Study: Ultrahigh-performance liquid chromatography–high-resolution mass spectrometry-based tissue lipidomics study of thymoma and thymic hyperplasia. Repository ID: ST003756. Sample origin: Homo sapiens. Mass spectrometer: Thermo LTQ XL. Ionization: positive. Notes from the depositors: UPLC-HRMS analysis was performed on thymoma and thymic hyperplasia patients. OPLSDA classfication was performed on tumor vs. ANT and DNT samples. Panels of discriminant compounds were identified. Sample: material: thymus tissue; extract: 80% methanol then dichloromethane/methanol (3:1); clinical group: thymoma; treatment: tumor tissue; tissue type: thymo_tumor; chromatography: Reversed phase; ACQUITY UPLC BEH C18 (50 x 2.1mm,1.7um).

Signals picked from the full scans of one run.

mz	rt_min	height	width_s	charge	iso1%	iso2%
693.686	15.05	8.4e5	7	1	48	7
815.701	15.08	2.5e6	7	1	51	10
622.612	15.08	1.6e5	5	1	27	6
506.528	15.11	8.6e5	7	1	34	3
240.268	15.11	3.7e5	8	1	12	-
611.644	15.11	2.3e5	6	1	29	6
523.555	15.11	1.5e5	6	1	17	3
121.122	15.13	3.4e5	7	-	-	-
663.675	15.14	2.5e5	9	1	35	3
266.284	15.14	2.1e5	7	1	13	-
1038.065	15.14	1.4e5	7	1	67	22
558.559	15.16	5.6e5	9	1	34	-
102.127	15.16	3.9e5	7	-	-	-
532.544	15.17	8.1e6	10	1	41	7
637.660	15.17	3.1e6	11	1	46	8
268.300	15.17	2.1e6	10	1	18	1
549.570	15.17	1.9e6	10	1	39	5
1064.084	15.17	1.4e6	7	1	76	22
906.259	15.20	6.2e5	5	1	82	55
102.127	15.23	3.8e5	8	-	-	-
559.555	15.23	2.4e5	6	1	30	6
560.575	15.28	2.1e5	8	1	29	4
121.122	15.30	4.0e5	22	-	-	-
932.790	15.36	1.7e5	11	1	50	-
102.127	15.41	4.0e5	14	-	-	-
668.618	15.41	2.0e5	7	1	35	14
942.810	15.41	1.4e5	11	1	51	12
914.780	15.43	1.7e5	11	1	49	-
634.649	15.46	2.3e5	8	1	33	5
812.654	15.50	1.3e5	6	1	40	8
102.127	15.51	4.1e5	7	-	-	-
846.292	15.51	2.1e5	7	1	70	42
102.127	15.55	3.8e5	4	-	-	-
980.279	15.58	4.4e5	5	1	97	82
121.122	15.58	3.6e5	4	-	-	-
650.643	15.61	1.4e5	6	1	26	5
560.576	15.65	1.6e6	8	1	41	6
534.560	15.65	4.1e5	6	1	35	3
577.602	15.65	3.8e5	7	1	36	4
586.591	15.65	1.5e5	7	1	35	4
